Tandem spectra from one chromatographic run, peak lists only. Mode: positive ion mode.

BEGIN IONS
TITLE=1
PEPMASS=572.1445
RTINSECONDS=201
107.053 243
133.066 636
133.103 39
134.066 69
141.018 42
145.053 69
149.062 128
157.066 37
159.086 35
161.056 60
174.072 50
187.011 90
187.079 65
200.989 42
217.113 39
217.159 38
235.109 164
245.097 41
253.116 63
254.128 49
263.106 397
264.118 53
281.114 999
282.087 44
282.119 150
283.135 39
299.125 284
300.132 118
333.090 70
361.004 68
361.071 704
362.070 136
363.056 41
378.184 40
379.080 524
380.095 125
END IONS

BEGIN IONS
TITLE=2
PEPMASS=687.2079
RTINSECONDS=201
110.063 40
115.091 392
116.072 805
117.076 101
124.068 49
133.099 999
134.101 135
136.069 51
147.132 38
166.086 39
167.078 66
175.140 42
184.074 42
188.081 37
191.066 47
208.065 43
234.109 54
239.041 40
267.183 38
270.146 49
273.083 69
273.130 44
274.098 64
284.105 38
285.123 43
291.075 45
313.188 47
317.177 85
321.126 41
342.141 41
350.182 39
421.222 39
455.132 54
508.221 45
540.227 38
555.255 38
END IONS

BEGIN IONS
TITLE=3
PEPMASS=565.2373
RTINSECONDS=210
104.114 77
116.072 76
119.094 59
130.089 602
131.092 79
145.027 69
147.026 70
147.072 66
147.114 999
148.013 74
148.119 113
157.108 89
158.085 70
161.108 102
162.060 80
175.109 98
184.073 396
185.077 68
197.125 76
199.083 95
206.088 58
212.085 76
221.152 66
222.132 71
281.135 67
281.178 72
295.211 72
297.192 61
301.119 62
307.128 61
325.138 69
338.198 69
349.165 62
363.156 69
405.197 61
418.216 64
END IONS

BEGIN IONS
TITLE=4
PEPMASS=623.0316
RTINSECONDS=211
125.994 41
130.087 37
204.976 43
247.932 34
269.939 37
274.932 34
287.949 50
289.940 62
290.931 34
291.939 46
292.923 35
311.947 33
329.962 47
331.953 110
333.944 44
349.964 49
351.961 97
352.939 47
353.952 68
371.966 33
373.958 57
393.969 206
395.969 33
413.976 149
414.957 33
415.970 127
455.988 189
457.984 76
475.990 258
477.989 395
478.991 53
540.007 999
541.011 127
558.018 373
559.021 37
623.031 918
END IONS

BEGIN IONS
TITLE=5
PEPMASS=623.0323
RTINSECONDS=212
125.996 53
269.940 48
274.934 37
287.949 43
289.940 70
290.931 35
291.938 60
292.920 34
311.948 35
329.957 39
331.952 115
333.952 40
349.964 45
351.961 126
352.943 33
353.956 50
373.961 49
391.973 32
393.969 263
395.968 45
413.976 154
415.972 139
416.960 32
455.987 210
456.989 31
457.979 72
475.994 265
477.990 373
478.985 36
494.003 33
540.004 999
541.011 138
558.017 342
559.018 49
602.018 33
623.033 912
END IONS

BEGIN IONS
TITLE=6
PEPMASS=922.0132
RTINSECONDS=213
148.007 26
192.095 20
206.088 20
235.163 30
256.120 22
267.154 32
286.163 21
294.126 23
297.118 22
299.137 24
305.126 21
306.114 22
323.051 24
332.167 23
335.225 48
336.257 31
371.269 23
375.197 28
378.199 23
408.171 20
410.095 22
429.184 22
457.123 22
458.225 25
460.227 37
462.270 22
469.102 20
475.164 29
478.255 37
481.144 22
496.288 30
549.234 27
554.270 32
565.218 24
790.005 35
922.016 999
END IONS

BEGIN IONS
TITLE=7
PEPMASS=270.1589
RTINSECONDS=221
95.093 29
105.079 24
107.087 24
121.097 34
126.071 31
128.058 18
133.108 35
135.096 18
149.961 18
157.105 18
159.078 21
173.075 23
174.073 26
180.072 18
189.129 21
194.153 21
195.041 24
196.107 19
197.071 18
204.075 20
208.099 22
212.092 20
214.094 22
226.101 53
226.128 32
227.111 37
228.107 42
229.117 25
238.089 18
242.099 19
242.169 20
253.082 27
253.117 55
254.142 32
268.144 415
270.159 999
END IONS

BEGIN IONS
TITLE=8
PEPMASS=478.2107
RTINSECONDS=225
105.075 70
107.050 119
126.026 152
133.067 999
134.066 83
141.017 139
143.083 65
145.061 85
147.081 652
147.119 97
161.135 62
167.073 76
171.117 106
173.098 399
174.102 68
175.146 64
183.115 73
184.073 88
203.143 63
208.057 121
209.130 90
225.165 66
227.137 68
235.109 73
237.167 85
249.072 63
267.138 143
267.175 62
269.192 62
281.108 65
285.183 92
303.164 64
303.194 104
335.238 118
337.247 230
462.269 130
END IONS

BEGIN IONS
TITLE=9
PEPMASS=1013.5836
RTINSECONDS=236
309.257 50
337.251 126
338.255 40
355.262 104
356.264 30
373.271 37
462.266 671
463.268 188
464.277 123
480.276 823
481.279 215
482.281 77
496.274 31
498.287 999
499.291 318
500.289 94
516.296 60
520.270 120
END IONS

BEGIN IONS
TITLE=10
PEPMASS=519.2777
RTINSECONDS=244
107.089 32
126.024 102
135.119 44
147.118 31
148.006 76
161.134 30
201.164 61
203.139 33
208.065 77
215.182 64
229.160 53
302.137 33
316.149 42
321.258 87
322.252 30
328.156 43
337.253 44
339.265 241
340.273 71
354.170 46
356.179 32
397.271 87
462.259 43
463.269 45
464.281 999
465.283 383
466.284 131
476.259 43
482.294 47
486.268 122
502.230 179
503.236 57
504.270 67
END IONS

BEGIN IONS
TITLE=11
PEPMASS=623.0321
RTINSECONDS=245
287.946 44
289.941 59
290.928 36
291.941 40
292.922 36
329.961 40
331.952 107
333.950 43
349.962 35
351.960 86
353.956 48
373.963 41
393.969 203
395.962 39
413.975 144
415.970 129
455.987 188
457.982 54
475.991 195
477.990 380
478.987 52
540.005 887
541.009 136
558.017 356
559.020 40
623.031 999
END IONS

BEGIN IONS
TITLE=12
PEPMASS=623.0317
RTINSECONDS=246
125.994 47
248.982 37
269.937 62
287.947 44
289.943 85
290.928 51
291.937 54
309.953 36
311.948 47
329.962 40
331.955 126
333.948 49
349.963 34
351.960 111
352.943 35
353.957 43
373.965 52
391.975 33
393.970 271
395.968 42
411.979 36
413.978 166
415.972 172
416.958 39
455.987 226
457.984 80
475.993 244
477.990 398
478.988 55
540.006 999
541.010 120
558.019 328
559.019 47
623.033 942
END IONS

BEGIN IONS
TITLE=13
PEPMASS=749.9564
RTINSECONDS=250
339.264 43
464.281 999
465.283 294
466.282 88
482.290 192
483.296 53
500.304 153
501.306 46
END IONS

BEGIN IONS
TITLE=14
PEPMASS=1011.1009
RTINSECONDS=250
464.281 999
465.286 295
466.282 94
482.291 458
483.295 125
484.294 47
500.302 799
501.308 272
502.304 78
504.260 39
522.285 631
523.288 182
524.280 72
999.609 153
1000.599 88
1001.578 32
1001.618 32
END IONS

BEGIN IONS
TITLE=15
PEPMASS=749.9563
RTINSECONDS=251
339.264 51
464.281 999
465.285 327
466.283 92
482.292 194
483.296 55
500.302 159
501.307 43
END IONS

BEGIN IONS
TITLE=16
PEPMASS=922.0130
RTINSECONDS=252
126.029 15
167.106 10
182.110 11
274.150 10
321.154 10
339.254 12
464.275 121
465.248 29
465.281 52
466.294 21
479.506 15
482.287 27
483.298 12
500.265 12
500.301 11
598.263 10
668.406 11
677.993 17
789.894 12
789.979 29
922.017 999
END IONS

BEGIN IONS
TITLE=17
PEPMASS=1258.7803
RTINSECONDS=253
464.281 477
465.282 139
466.291 35
482.293 352
483.291 95
500.302 999
501.306 261
502.308 86
522.287 339
523.288 79
524.287 39
999.609 521
1000.612 310
1001.614 143
1002.574 31
1002.624 42
1021.585 243
1022.596 126
1023.585 63
END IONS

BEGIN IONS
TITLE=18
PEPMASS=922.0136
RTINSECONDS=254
104.103 11
121.067 11
171.125 15
217.181 13
223.167 13
227.184 15
338.297 11
339.264 15
356.180 11
403.184 13
464.286 136
465.278 41
466.280 13
482.295 39
483.282 18
501.295 11
523.302 13
677.986 12
789.993 24
791.013 11
922.016 999
END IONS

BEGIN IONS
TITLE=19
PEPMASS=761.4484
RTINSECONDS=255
339.267 68
397.273 129
398.270 31
464.280 999
465.285 297
466.287 97
482.294 150
483.291 50
486.263 69
500.304 129
501.305 41
504.276 202
505.284 60
522.163 39
522.284 759
523.290 256
524.288 91
END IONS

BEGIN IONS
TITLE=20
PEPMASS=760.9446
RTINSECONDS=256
148.006 31
339.266 60
340.279 31
397.270 137
464.282 999
465.286 349
466.285 88
482.296 158
483.300 55
486.266 82
487.275 32
500.300 117
504.271 204
505.284 70
522.285 835
523.287 249
524.287 56
END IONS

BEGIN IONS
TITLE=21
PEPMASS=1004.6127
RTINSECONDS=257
339.267 45
464.281 999
465.284 844
466.282 373
467.283 83
482.292 196
483.295 162
484.292 77
500.302 163
501.305 142
502.303 72
END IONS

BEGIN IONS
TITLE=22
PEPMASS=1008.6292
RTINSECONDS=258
464.280 927
465.287 308
466.281 163
467.280 73
468.274 43
482.293 514
483.296 175
484.294 65
485.292 45
500.303 999
501.305 271
502.306 135
503.306 71
504.278 51
522.285 722
523.289 153
524.284 56
999.611 165
1000.604 119
1001.610 65
END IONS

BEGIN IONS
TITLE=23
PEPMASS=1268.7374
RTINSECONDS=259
464.279 504
465.284 122
466.288 55
482.293 433
483.296 110
500.302 999
501.305 308
502.306 111
522.241 39
522.286 113
523.288 46
999.434 31
999.608 378
1000.612 200
1001.554 33
1001.620 71
1021.541 55
1021.592 83
1022.606 36
1037.556 313
1038.551 174
1039.581 85
1040.559 33
1043.553 36
END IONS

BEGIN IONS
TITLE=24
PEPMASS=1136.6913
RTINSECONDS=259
464.281 999
465.283 278
466.282 90
482.292 246
483.296 68
500.304 211
501.306 56
END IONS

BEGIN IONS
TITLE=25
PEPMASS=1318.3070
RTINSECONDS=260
464.282 411
465.281 141
482.292 366
483.293 105
500.302 999
501.310 310
502.305 86
503.302 32
999.602 354
1000.611 192
1001.613 134
1002.597 30
END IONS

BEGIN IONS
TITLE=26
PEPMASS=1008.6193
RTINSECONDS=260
464.282 999
465.285 359
466.284 166
467.277 93
468.287 40
482.293 490
483.296 173
484.297 79
485.291 37
500.302 987
501.304 376
502.303 125
503.306 63
504.268 53
522.283 666
523.286 193
524.281 41
999.607 179
1000.609 114
1001.601 59
END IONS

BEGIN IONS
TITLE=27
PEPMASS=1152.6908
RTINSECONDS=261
464.281 999
465.284 319
466.282 102
482.291 206
483.295 81
500.303 209
501.304 69
END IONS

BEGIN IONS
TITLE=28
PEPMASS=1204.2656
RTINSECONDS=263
464.281 611
465.237 56
465.278 151
466.293 63
482.289 460
483.295 81
484.294 36
500.193 40
500.301 999
501.311 334
502.289 97
999.610 299
1000.614 148
1001.578 52
1001.629 54
1002.567 30
END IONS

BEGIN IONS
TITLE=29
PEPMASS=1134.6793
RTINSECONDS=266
339.266 33
464.280 999
465.285 299
466.285 88
482.292 219
483.293 49
500.302 144
501.309 54
END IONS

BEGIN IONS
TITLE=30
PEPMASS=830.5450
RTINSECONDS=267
339.268 91
464.281 999
465.284 311
466.283 103
482.291 88
500.304 44
END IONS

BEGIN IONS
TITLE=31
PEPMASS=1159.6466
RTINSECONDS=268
464.281 999
465.287 257
466.296 564
467.297 131
468.303 50
482.290 230
483.293 60
484.306 102
485.308 31
500.301 229
501.307 88
642.331 38
END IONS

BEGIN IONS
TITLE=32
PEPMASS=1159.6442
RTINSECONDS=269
464.282 999
465.285 268
466.295 560
467.296 151
468.303 38
482.293 270
483.298 59
484.305 85
500.303 236
501.306 70
END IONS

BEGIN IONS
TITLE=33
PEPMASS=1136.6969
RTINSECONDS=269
464.280 999
465.285 321
466.287 102
467.283 30
482.289 271
483.296 79
500.302 229
501.311 72
END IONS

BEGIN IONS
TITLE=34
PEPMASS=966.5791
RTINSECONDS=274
337.251 85
339.266 52
412.283 262
413.286 85
430.294 159
431.295 48
448.302 44
464.281 999
465.285 321
466.287 102
482.292 154
483.293 39
500.304 82
501.308 31
END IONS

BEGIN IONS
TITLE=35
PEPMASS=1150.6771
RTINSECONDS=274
339.263 32
464.281 999
465.284 309
466.279 104
482.293 217
483.287 75
500.304 210
501.305 79
END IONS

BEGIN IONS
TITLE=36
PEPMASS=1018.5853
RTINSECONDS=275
464.282 993
465.286 333
466.278 92
480.276 34
482.291 487
483.289 144
484.289 40
500.303 999
501.304 308
502.304 120
504.281 79
522.285 977
523.288 205
524.283 37
999.600 182
1000.613 102
1001.599 53
END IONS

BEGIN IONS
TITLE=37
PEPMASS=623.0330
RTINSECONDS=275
125.994 39
269.937 46
287.949 43
289.944 75
290.929 42
291.940 49
329.960 46
331.953 107
333.947 41
351.959 85
352.947 38
373.966 45
393.969 210
395.968 45
413.978 154
415.970 161
455.987 207
457.983 68
475.993 219
477.989 398
478.987 41
540.005 999
541.010 116
558.017 351
559.024 36
623.032 949
END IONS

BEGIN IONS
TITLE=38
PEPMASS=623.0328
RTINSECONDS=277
269.937 43
287.946 39
289.944 78
291.940 45
329.959 42
331.952 120
333.952 40
351.961 73
352.946 39
353.955 48
373.965 38
393.971 225
395.962 39
413.978 131
415.972 139
455.986 186
457.986 64
475.994 213
476.997 37
477.991 377
478.991 45
540.006 999
541.008 115
558.018 339
559.016 44
623.031 965
END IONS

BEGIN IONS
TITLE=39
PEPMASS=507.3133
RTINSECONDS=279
105.072 37
109.104 48
119.089 45
121.105 33
126.026 163
133.101 38
135.116 48
145.102 38
147.116 51
148.006 999
149.007 40
150.004 81
159.117 49
161.135 64
163.149 31
175.149 47
177.164 30
184.074 53
187.150 60
189.166 97
201.165 87
203.180 33
215.183 68
219.181 34
487.259 30
488.277 390
489.279 146
490.253 44
490.279 49
END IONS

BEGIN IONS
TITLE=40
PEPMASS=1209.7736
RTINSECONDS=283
466.297 999
467.300 290
468.300 96
484.308 345
485.312 102
967.613 507
968.617 308
969.617 146
970.616 51
END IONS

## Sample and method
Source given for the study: animalia
Mass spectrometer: maXis
Preparation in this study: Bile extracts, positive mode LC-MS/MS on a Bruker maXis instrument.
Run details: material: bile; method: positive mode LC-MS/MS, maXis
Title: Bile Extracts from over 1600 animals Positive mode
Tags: Bile Acids, Animals, Bile Salts
Accession: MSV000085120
